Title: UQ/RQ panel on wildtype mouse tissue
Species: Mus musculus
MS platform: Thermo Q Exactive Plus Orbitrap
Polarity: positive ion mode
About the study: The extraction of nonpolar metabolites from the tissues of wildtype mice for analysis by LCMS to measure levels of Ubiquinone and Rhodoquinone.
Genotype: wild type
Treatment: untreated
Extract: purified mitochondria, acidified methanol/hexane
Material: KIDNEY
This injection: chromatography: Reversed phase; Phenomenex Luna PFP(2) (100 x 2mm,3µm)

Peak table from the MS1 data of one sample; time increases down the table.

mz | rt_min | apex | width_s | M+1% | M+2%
912.743 | 0.47 | 9.8e4 | 3 | - | -
878.578 | 0.47 | 9.7e4 | 5 | 60 | -
856.716 | 0.47 | 6.0e4 | 3 | 60 | -
862.579 | 0.47 | 5.5e4 | 3 | - | -
747.591 | 0.47 | 4.4e4 | 5 | - | -
832.719 | 0.47 | 4.4e4 | 3 | 53 | -
708.490 | 0.47 | 4.3e4 | 3 | - | -
678.478 | 0.47 | 4.3e4 | 3 | - | -
672.522 | 0.47 | 3.6e4 | 3 | - | -
858.729 | 0.47 | 1.5e5 | 3 | 50 | 35
769.851 | 0.47 | 1.3e5 | 20 | - | -
812.513 | 0.47 | 1.2e5 | 1 | - | -
809.587 | 0.47 | 1.1e5 | 2 | - | -
664.459 | 0.47 | 6.3e4 | 4 | - | -
770.268 | 0.47 | 5.1e4 | 8 | - | -
821.605 | 0.47 | 4.4e4 | 2 | - | -
634.448 | 0.47 | 4.1e4 | 3 | - | -
644.496 | 0.47 | 3.9e4 | 5 | - | -
761.585 | 0.48 | 7.2e4 | 4 | - | -
812.629 | 0.48 | 5.0e4 | 1 | - | -
758.562 | 0.48 | 4.1e4 | 2 | - | -
732.603 | 0.48 | 4.0e4 | 4 | - | -
735.573 | 0.48 | 7.7e4 | 3 | - | -
636.550 | 0.48 | 6.7e4 | 8 | - | -
652.412 | 0.48 | 5.3e4 | 2 | - | -
818.706 | 0.48 | 5.1e4 | 4 | - | -
776.260 | 0.48 | 4.7e4 | 8 | - | -
834.596 | 0.48 | 4.4e4 | 1 | - | -
688.525 | 0.48 | 4.0e4 | 5 | - | -
714.540 | 0.48 | 3.5e4 | 5 | - | -
989.656 | 0.48 | 1.5e5 | 1 | 62 | 25
731.616 | 0.48 | 8.8e4 | 4 | - | -
781.559 | 0.48 | 5.5e4 | 5 | - | -
696.436 | 0.48 | 3.6e4 | 3 | - | -
608.387 | 0.48 | 7.3e4 | 2 | 27 | -
721.568 | 0.48 | 4.0e4 | 1 | - | -
812.495 | 0.49 | 1.5e5 | 1 | - | -
816.549 | 0.49 | 4.0e4 | 2 | - | -
859.523 | 0.49 | 7.5e4 | 1 | - | -
913.569 | 0.49 | 3.8e4 | 1 | - | -
869.471 | 0.49 | 1.1e5 | 2 | - | -
853.518 | 0.49 | 6.7e4 | 1 | - | -
785.502 | 0.49 | 5.6e4 | 2 | - | -
934.512 | 0.49 | 5.4e4 | 1 | - | -
800.547 | 0.49 | 4.7e4 | 1 | - | -
826.468 | 0.49 | 4.6e4 | 2 | - | -
837.530 | 0.49 | 4.5e4 | 1 | - | -
788.024 | 0.49 | 4.4e4 | 4 | - | -
925.510 | 0.49 | 3.7e4 | 1 | - | -
884.526 | 0.49 | 1.4e5 | 2 | - | -
814.505 | 0.49 | 1.3e5 | 1 | - | -
885.544 | 0.49 | 1.0e5 | 3 | 52 | -
807.500 | 0.49 | 1.0e5 | 2 | - | -
933.534 | 0.49 | 5.3e4 | 2 | - | -
881.581 | 0.49 | 4.3e4 | 10 | - | -
942.479 | 0.49 | 3.7e4 | 1 | - | -
838.504 | 0.50 | 8.0e4 | 1 | - | -
858.515 | 0.50 | 6.9e4 | 1 | - | -
810.524 | 0.50 | 4.8e4 | 3 | - | -
717.529 | 0.50 | 3.6e4 | 1 | - | -
876.563 | 0.50 | 7.6e4 | 1 | - | -
801.684 | 0.50 | 5.5e4 | 3 | - | -
603.201 | 0.50 | 5.0e4 | 1 | - | -
818.570 | 0.50 | 4.6e4 | 1 | - | -
860.514 | 0.50 | 4.5e4 | 1 | - | -
863.574 | 0.50 | 3.7e4 | 3 | - | -
782.480 | 0.50 | 4.9e4 | 1 | - | -
907.588 | 0.50 | 4.5e4 | 2 | - | -
720.297 | 0.50 | 1.1e5 | 2 | 33 | -
900.089 | 0.50 | 4.2e4 | 2 | - | -
636.328 | 0.51 | 1.0e5 | 2 | - | -
988.648 | 0.51 | 6.6e4 | 2 | - | -
698.316 | 0.51 | 5.4e4 | 1 | - | -
635.858 | 0.51 | 4.5e4 | 1 | - | -
986.631 | 0.51 | 4.2e4 | 1 | 70 | -
634.858 | 0.51 | 1.6e5 | 1 | 74 | -
872.961 | 0.51 | 1.6e5 | 1 | 87 | -
737.790 | 0.51 | 7.5e4 | 1 | 33 | -
887.940 | 0.51 | 7.0e4 | 1 | 52 | -
618.240 | 0.51 | 6.6e4 | 1 | 61 | -
991.030 | 0.51 | 6.3e4 | 1 | - | -
637.342 | 0.51 | 5.2e4 | 2 | - | -
991.519 | 0.51 | 4.2e4 | 1 | - | -
731.606 | 0.51 | 3.8e4 | 1 | - | -
608.232 | 0.51 | 1.5e5 | 1 | 63 | -
965.388 | 0.51 | 1.4e5 | 1 | 47 | -
964.391 | 0.51 | 1.4e5 | 1 | 83 | -
742.270 | 0.51 | 1.3e5 | 1 | - | -
991.345 | 0.51 | 1.2e5 | 1 | 31 | 30
727.284 | 0.51 | 1.2e5 | 1 | 63 | -
853.332 | 0.51 | 1.1e5 | 1 | 70 | -
992.008 | 0.51 | 1.1e5 | 1 | 76 | -
753.904 | 0.51 | 1.0e5 | 1 | 80 | -
607.243 | 0.51 | 8.7e4 | 1 | 64 | -
715.041 | 0.51 | 8.0e4 | 1 | - | -
847.332 | 0.51 | 7.9e4 | 1 | - | -
715.564 | 0.51 | 7.7e4 | 1 | - | -
999.011 | 0.51 | 7.7e4 | 1 | 90 | -
980.023 | 0.51 | 7.2e4 | 1 | - | -
726.295 | 0.51 | 6.7e4 | 1 | 64 | -
728.282 | 0.51 | 6.3e4 | 1 | 61 | -
962.630 | 0.51 | 6.0e4 | 2 | 59 | 102
997.364 | 0.51 | 5.7e4 | 2 | - | -
856.338 | 0.51 | 5.7e4 | 1 | 64 | -
715.099 | 0.51 | 5.3e4 | 1 | - | -
742.768 | 0.51 | 4.8e4 | 1 | - | -
737.011 | 0.51 | 4.3e4 | 1 | - | -
614.084 | 0.51 | 4.1e4 | 1 | - | -
737.558 | 0.51 | 4.1e4 | 1 | - | -
732.328 | 0.51 | 4.0e4 | 1 | - | -
761.402 | 0.51 | 3.9e4 | 1 | - | -
745.270 | 0.51 | 3.8e4 | 1 | 47 | -
625.210 | 0.51 | 3.8e4 | 1 | - | -
737.067 | 0.51 | 3.4e4 | 1 | - | -
767.228 | 0.51 | 9.4e4 | 1 | - | -
879.957 | 0.51 | 8.6e4 | 1 | 83 | -
978.617 | 0.51 | 6.8e4 | 2 | 51 | -
871.967 | 0.51 | 6.5e4 | 1 | 85 | -
760.906 | 0.51 | 5.3e4 | 1 | 146 | -
881.449 | 0.51 | 4.5e4 | 1 | - | -
777.215 | 0.51 | 3.6e4 | 1 | - | -
762.594 | 0.51 | 1.0e5 | 1 | - | -
775.229 | 0.51 | 9.9e4 | 2 | - | -
781.291 | 0.51 | 9.0e4 | 1 | 41 | -
883.956 | 0.51 | 5.8e4 | 1 | - | -
882.957 | 0.52 | 5.5e4 | 1 | - | -
753.559 | 0.52 | 6.9e4 | 3 | - | -
738.543 | 0.52 | 5.7e4 | 2 | - | -
814.662 | 0.52 | 5.4e4 | 2 | - | -
762.614 | 0.52 | 1.1e5 | 1 | - | -
791.209 | 0.52 | 9.8e4 | 2 | - | -
782.502 | 0.52 | 5.4e4 | 2 | - | -
886.545 | 0.52 | 4.4e4 | 1 | - | -
875.729 | 0.53 | 6.2e4 | 1 | - | -
731.616 | 0.53 | 5.2e4 | 1 | - | -
863.590 | 0.53 | 4.3e4 | 3 | - | -
876.568 | 0.53 | 6.8e4 | 2 | - | -
813.680 | 0.53 | 6.7e4 | 2 | - | -
883.548 | 0.53 | 5.4e4 | 1 | - | -
802.567 | 0.53 | 5.2e4 | 2 | 61 | -
878.585 | 0.53 | 5.1e4 | 2 | - | -
782.483 | 0.53 | 4.4e4 | 1 | - | -
907.608 | 0.53 | 4.3e4 | 1 | - | -
881.599 | 0.53 | 4.9e4 | 2 | - | -
786.613 | 0.54 | 4.1e4 | 1 | - | -
814.509 | 0.54 | 8.8e4 | 2 | - | -
832.250 | 0.54 | 5.3e4 | 2 | - | -
858.459 | 0.56 | 6.0e4 | 2 | - | -
931.512 | 0.57 | 3.8e4 | 2 | - | -
907.520 | 0.59 | 3.6e4 | 2 | - | -
890.440 | 0.59 | 4.7e4 | 4 | - | -
874.484 | 0.59 | 4.7e4 | 5 | - | -
830.527 | 0.59 | 9.3e4 | 1 | - | -
934.536 | 0.59 | 7.2e4 | 4 | - | -
943.484 | 0.59 | 3.5e4 | 20 | 73 | -
931.520 | 0.60 | 4.7e4 | 3 | - | -
942.480 | 0.60 | 6.6e4 | 9 | - | -
958.532 | 0.60 | 3.8e4 | 7 | - | -
934.529 | 0.61 | 7.1e4 | 2 | - | -
810.506 | 0.61 | 7.0e4 | 5 | - | -
834.510 | 0.61 | 3.8e4 | 5 | 85 | -
892.498 | 0.61 | 3.6e4 | 3 | - | -
838.517 | 0.61 | 1.1e5 | 44 | - | -
941.482 | 0.61 | 9.8e4 | 60 | - | -
837.532 | 0.61 | 5.7e4 | 51 | - | -
860.503 | 0.61 | 5.2e4 | 1 | - | -
867.476 | 0.61 | 3.5e4 | 6 | - | -
813.521 | 0.61 | 8.0e4 | 4 | - | -
800.537 | 0.61 | 4.8e4 | 5 | - | -
926.542 | 0.61 | 4.6e4 | 1 | - | -
965.484 | 0.61 | 4.1e4 | 14 | 68 | -
908.505 | 0.61 | 4.0e4 | 4 | - | -
931.579 | 0.62 | 3.5e4 | 5 | - | -
839.519 | 0.62 | 5.8e4 | 20 | - | -
788.023 | 0.63 | 5.4e4 | 6 | - | -
924.728 | 0.63 | 5.3e4 | 2 | - | -
903.595 | 0.63 | 4.4e4 | 7 | - | -
824.473 | 0.63 | 8.9e4 | 33 | - | -
860.515 | 0.63 | 4.7e4 | 3 | - | -
742.539 | 0.63 | 1.6e5 | 49 | - | -
769.264 | 0.63 | 9.3e4 | 8 | 33 | -
813.676 | 0.63 | 6.2e4 | 3 | - | -
786.618 | 0.63 | 5.2e4 | 2 | - | -
768.095 | 0.63 | 3.9e4 | 5 | - | -
852.509 | 0.63 | 1.6e5 | 84 | - | -
748.525 | 0.63 | 1.6e5 | 76 | - | -
705.590 | 0.63 | 9.1e4 | 16 | - | -
762.615 | 0.64 | 9.7e4 | 1 | - | -
787.505 | 0.64 | 5.1e4 | 4 | - | -
876.545 | 0.64 | 7.9e4 | 5 | - | -
829.542 | 0.64 | 5.2e4 | 11 | - | -
818.570 | 0.64 | 4.0e4 | 13 | - | -
600.502 | 0.64 | 3.6e4 | 3 | - | -
635.539 | 0.64 | 1.1e5 | 63 | - | -
826.466 | 0.64 | 5.5e4 | 8 | - | -
763.593 | 0.64 | 4.6e4 | 4 | - | -
738.540 | 0.64 | 7.0e4 | 13 | - | -
700.526 | 0.64 | 7.0e4 | 37 | - | -
769.180 | 0.64 | 4.1e4 | 7 | - | -
863.458 | 0.64 | 3.7e4 | 7 | - | -
775.547 | 0.65 | 1.0e5 | 17 | - | -
870.466 | 0.65 | 4.7e4 | 8 | - | -
866.453 | 0.65 | 4.2e4 | 9 | 84 | -
692.525 | 0.65 | 8.9e4 | 35 | - | -
762.593 | 0.65 | 8.6e4 | 1 | - | -
832.502 | 0.65 | 4.1e4 | 5 | - | -
620.363 | 0.65 | 3.6e4 | 1 | - | -
769.329 | 0.65 | 8.2e4 | 1 | - | -
716.530 | 0.65 | 7.1e4 | 62 | - | -
701.548 | 0.65 | 4.7e4 | 15 | - | -
625.317 | 0.65 | 3.7e4 | 2 | - | -
787.524 | 0.65 | 3.6e4 | 5 | - | -
823.475 | 0.66 | 1.1e5 | 8 | - | -
836.522 | 0.66 | 8.2e4 | 59 | - | -
743.546 | 0.66 | 7.4e4 | 38 | - | -
621.300 | 0.66 | 1.2e5 | 3 | 37 | -
600.509 | 0.66 | 3.9e4 | 2 | - | -
720.546 | 0.66 | 1.1e5 | 50 | - | -
636.549 | 0.66 | 5.8e4 | 55 | - | -
645.304 | 0.66 | 6.3e4 | 2 | 36 | -
638.330 | 0.66 | 5.0e4 | 2 | - | -
634.437 | 0.66 | 3.5e4 | 2 | - | -
603.293 | 0.67 | 5.1e4 | 3 | - | -
853.518 | 0.67 | 8.6e4 | 57 | - | -
832.559 | 0.67 | 4.1e4 | 3 | - | -
803.576 | 0.67 | 4.1e4 | 4 | - | -
749.527 | 0.67 | 8.0e4 | 64 | - | -
877.557 | 0.67 | 3.8e4 | 2 | - | -
833.243 | 0.67 | 4.3e4 | 1 | - | -
693.524 | 0.67 | 4.0e4 | 32 | - | -
762.593 | 0.68 | 8.3e4 | 1 | - | -
870.488 | 0.68 | 3.9e4 | 6 | - | -
623.315 | 0.68 | 4.1e4 | 2 | - | -
934.520 | 0.69 | 5.8e4 | 5 | - | -
602.275 | 0.69 | 5.6e4 | 5 | - | -
813.523 | 0.69 | 7.7e4 | 3 | - | -
907.589 | 0.69 | 4.7e4 | 2 | - | -
763.613 | 0.69 | 5.0e4 | 4 | - | -
616.184 | 0.70 | 6.0e4 | 2 | 36 | -
814.656 | 0.70 | 4.4e4 | 9 | - | -
874.728 | 0.70 | 1.2e5 | 16 | 48 | -
855.574 | 0.70 | 7.7e4 | 30 | - | -
813.673 | 0.70 | 7.4e4 | 1 | - | -
924.735 | 0.70 | 6.9e4 | 17 | 56 | -
602.287 | 0.70 | 5.3e4 | 1 | 50 | -
626.214 | 0.70 | 4.9e4 | 2 | - | -
618.240 | 0.70 | 3.5e4 | 1 | - | -
762.616 | 0.70 | 1.1e5 | 3 | - | -
648.199 | 0.70 | 4.6e4 | 2 | - | -
922.718 | 0.70 | 4.0e4 | 11 | - | -
666.397 | 0.70 | 3.8e4 | 2 | 80 | -
832.560 | 0.71 | 5.5e4 | 2 | - | -
858.728 | 0.71 | 4.3e4 | 14 | - | -
735.571 | 0.71 | 3.7e4 | 16 | - | -
813.687 | 0.71 | 7.1e4 | 1 | - | -
760.593 | 0.71 | 6.0e4 | 17 | - | -
646.239 | 0.71 | 6.0e4 | 2 | - | -
834.243 | 0.71 | 4.2e4 | 12 | - | -
886.730 | 0.71 | 4.1e4 | 12 | - | -
949.511 | 0.71 | 3.5e4 | 6 | - | -
864.599 | 0.71 | 1.1e5 | 90 | 54 | -
801.685 | 0.71 | 3.7e4 | 17 | - | -
781.558 | 0.71 | 3.5e4 | 8 | - | -
861.551 | 0.72 | 3.7e4 | 1 | - | -
876.566 | 0.72 | 9.4e4 | 4 | - | -
903.588 | 0.72 | 5.6e4 | 2 | - | -
845.547 | 0.72 | 4.0e4 | 7 | - | -
601.517 | 0.72 | 6.1e4 | 31 | - | -
653.544 | 0.72 | 1.5e5 | 145 | - | -
854.575 | 0.72 | 1.4e5 | 30 | - | -
878.586 | 0.72 | 6.5e4 | 10 | - | -
845.562 | 0.72 | 4.1e4 | 2 | - | -
908.502 | 0.72 | 4.1e4 | 1 | - | -
863.589 | 0.73 | 7.4e4 | 16 | - | -
881.605 | 0.73 | 7.4e4 | 102 | - | -
877.575 | 0.73 | 5.7e4 | 4 | - | -
950.754 | 0.73 | 4.0e4 | 16 | - | -
890.594 | 0.73 | 3.8e4 | 6 | - | -
930.607 | 0.73 | 1.4e5 | 156 | - | -
957.528 | 0.73 | 7.5e4 | 14 | - | -
832.583 | 0.73 | 6.2e4 | 2 | - | -
829.531 | 0.73 | 4.6e4 | 2 | - | -
880.596 | 0.73 | 1.5e5 | 101 | - | -
885.540 | 0.73 | 1.4e5 | 61 | 43 | -
925.513 | 0.73 | 1.1e5 | 5 | 68 | -
859.522 | 0.73 | 9.6e4 | 19 | - | -
927.757 | 0.73 | 8.2e4 | 16 | 39 | -
883.541 | 0.73 | 7.0e4 | 19 | - | -
907.589 | 0.73 | 5.8e4 | 7 | - | -
776.854 | 0.73 | 4.0e4 | 2 | - | -
783.502 | 0.73 | 3.7e4 | 4 | - | -
934.531 | 0.74 | 7.7e4 | 16 | - | -
654.551 | 0.74 | 5.2e4 | 116 | - | -
600.506 | 0.74 | 4.2e4 | 7 | - | -
833.448 | 0.74 | 3.5e4 | 4 | - | -
910.551 | 0.74 | 1.6e5 | 74 | - | -
834.538 | 0.74 | 3.6e4 | 1 | - | -
762.593 | 0.74 | 9.5e4 | 9 | - | -
949.527 | 0.75 | 5.2e4 | 3 | - | -
861.552 | 0.75 | 3.8e4 | 1 | - | -
768.786 | 0.75 | 1.5e5 | 17 | - | -
762.616 | 0.75 | 9.5e4 | 2 | - | -
832.561 | 0.75 | 6.2e4 | 1 | - | -
933.540 | 0.75 | 1.1e5 | 169 | - | -
800.534 | 0.75 | 6.2e4 | 9 | - | -
800.543 | 0.75 | 5.8e4 | 4 | - | -
935.540 | 0.75 | 3.6e4 | 3 | - | -
908.515 | 0.75 | 3.5e4 | 9 | - | -
782.484 | 0.76 | 6.7e4 | 32 | - | -
860.517 | 0.76 | 4.9e4 | 1 | - | -
878.553 | 0.76 | 4.7e4 | 1 | - | -
605.546 | 0.76 | 4.0e4 | 14 | - | -
845.562 | 0.76 | 3.9e4 | 2 | - | -
763.593 | 0.76 | 3.9e4 | 7 | - | -
725.533 | 0.76 | 1.2e5 | 57 | - | -
813.521 | 0.76 | 8.8e4 | 48 | - | -
832.582 | 0.76 | 4.9e4 | 1 | - | -
876.561 | 0.76 | 6.8e4 | 2 | - | -
741.529 | 0.77 | 9.9e4 | 62 | - | -
834.516 | 0.77 | 3.7e4 | 1 | - | -
890.434 | 0.77 | 4.2e4 | 3 | - | -
878.550 | 0.78 | 4.5e4 | 1 | - | -
832.562 | 0.78 | 5.9e4 | 4 | - | -
934.523 | 0.79 | 6.0e4 | 1 | - | -
829.543 | 0.80 | 4.6e4 | 9 | - | -
878.587 | 0.80 | 4.2e4 | 2 | - | -
814.655 | 0.80 | 3.6e4 | 5 | - | -
835.522 | 0.80 | 3.6e4 | 4 | - | -
876.542 | 0.80 | 5.8e4 | 1 | - | -
826.462 | 0.80 | 5.1e4 | 4 | - | -
903.593 | 0.81 | 4.3e4 | 6 | - | -
834.499 | 0.81 | 4.1e4 | 2 | - | -
763.611 | 0.81 | 3.5e4 | 1 | - | -
892.503 | 0.82 | 4.2e4 | 5 | - | -
738.542 | 0.82 | 6.5e4 | 8 | - | -
834.252 | 0.83 | 4.1e4 | 1 | - | -
870.468 | 0.83 | 4.0e4 | 6 | - | -
876.546 | 0.83 | 6.2e4 | 2 | - | -
800.540 | 0.84 | 5.8e4 | 4 | - | -
907.619 | 0.85 | 6.1e4 | 2 | - | -
835.519 | 0.85 | 3.7e4 | 4 | - | -
763.613 | 0.85 | 3.5e4 | 1 | - | -
878.586 | 0.85 | 4.2e4 | 3 | - | -
701.549 | 0.86 | 3.9e4 | 2 | - | -
840.554 | 0.86 | 1.1e5 | 2 | 49 | -
834.245 | 0.86 | 4.8e4 | 21 | - | -
845.558 | 0.86 | 4.0e4 | 4 | - | -
861.529 | 0.88 | 3.8e4 | 4 | - | -
876.559 | 0.88 | 5.9e4 | 2 | - | -
768.929 | 0.88 | 9.4e4 | 25 | 129 | -
769.440 | 0.89 | 1.3e5 | 1 | 90 | -
768.178 | 0.89 | 9.5e4 | 33 | 49 | -
800.550 | 0.89 | 5.1e4 | 1 | - | -
601.337 | 0.89 | 1.0e5 | 8 | 37 | -
824.604 | 0.89 | 6.0e4 | 2 | - | -
768.095 | 0.89 | 4.5e4 | 8 | 69 | -
789.469 | 0.89 | 1.5e5 | 2 | - | -
810.503 | 0.89 | 8.8e4 | 3 | - | -
688.577 | 0.89 | 4.7e4 | 1 | 65 | -
769.010 | 0.90 | 4.4e4 | 27 | - | -
811.524 | 0.91 | 3.9e4 | 3 | - | -
926.535 | 0.91 | 4.8e4 | 1 | - | -
866.448 | 0.91 | 4.2e4 | 1 | - | -
839.521 | 0.92 | 4.7e4 | 35 | - | -
769.848 | 0.92 | 8.8e4 | 2 | - | -
931.581 | 0.92 | 3.8e4 | 5 | - | -
826.465 | 0.92 | 4.7e4 | 31 | 46 | -
760.597 | 0.92 | 4.6e4 | 19 | - | -
878.561 | 0.92 | 3.8e4 | 1 | - | -
861.547 | 0.93 | 3.7e4 | 1 | - | -
903.597 | 0.93 | 3.7e4 | 1 | - | -
907.594 | 0.93 | 4.7e4 | 1 | - | -
860.529 | 0.93 | 5.4e4 | 1 | - | -
769.329 | 0.93 | 6.8e4 | 1 | - | -
876.543 | 0.93 | 6.4e4 | 1 | 50 | -
835.523 | 0.93 | 4.3e4 | 5 | - | -
600.504 | 0.94 | 3.5e4 | 5 | - | -
845.557 | 0.94 | 3.5e4 | 2 | - | -
701.545 | 0.94 | 3.5e4 | 29 | - | -
738.539 | 0.94 | 5.9e4 | 36 | - | -
892.510 | 0.94 | 3.5e4 | 1 | - | -
834.516 | 0.94 | 5.6e4 | 6 | - | -
786.601 | 0.94 | 4.3e4 | 5 | - | -
769.266 | 0.94 | 8.3e4 | 28 | - | -
832.588 | 0.95 | 7.1e4 | 4 | - | -
829.546 | 0.95 | 4.2e4 | 2 | - | -
763.612 | 0.96 | 3.7e4 | 6 | - | -
943.487 | 0.96 | 3.5e4 | 5 | - | -
926.529 | 0.97 | 4.7e4 | 79 | - | -
845.548 | 0.97 | 3.5e4 | 2 | - | -
934.529 | 0.97 | 6.2e4 | 10 | - | -
769.444 | 0.98 | 1.3e5 | 9 | - | -
786.623 | 0.98 | 5.3e4 | 3 | - | -
777.445 | 0.98 | 3.9e4 | 1 | - | -
776.264 | 0.98 | 4.0e4 | 58 | - | -
800.540 | 0.99 | 5.8e4 | 17 | - | -
844.489 | 0.99 | 3.5e4 | 8 | - | -
833.246 | 0.99 | 5.3e4 | 38 | - | -
786.602 | 0.99 | 4.3e4 | 2 | - | -
845.562 | 0.99 | 4.1e4 | 6 | - | -
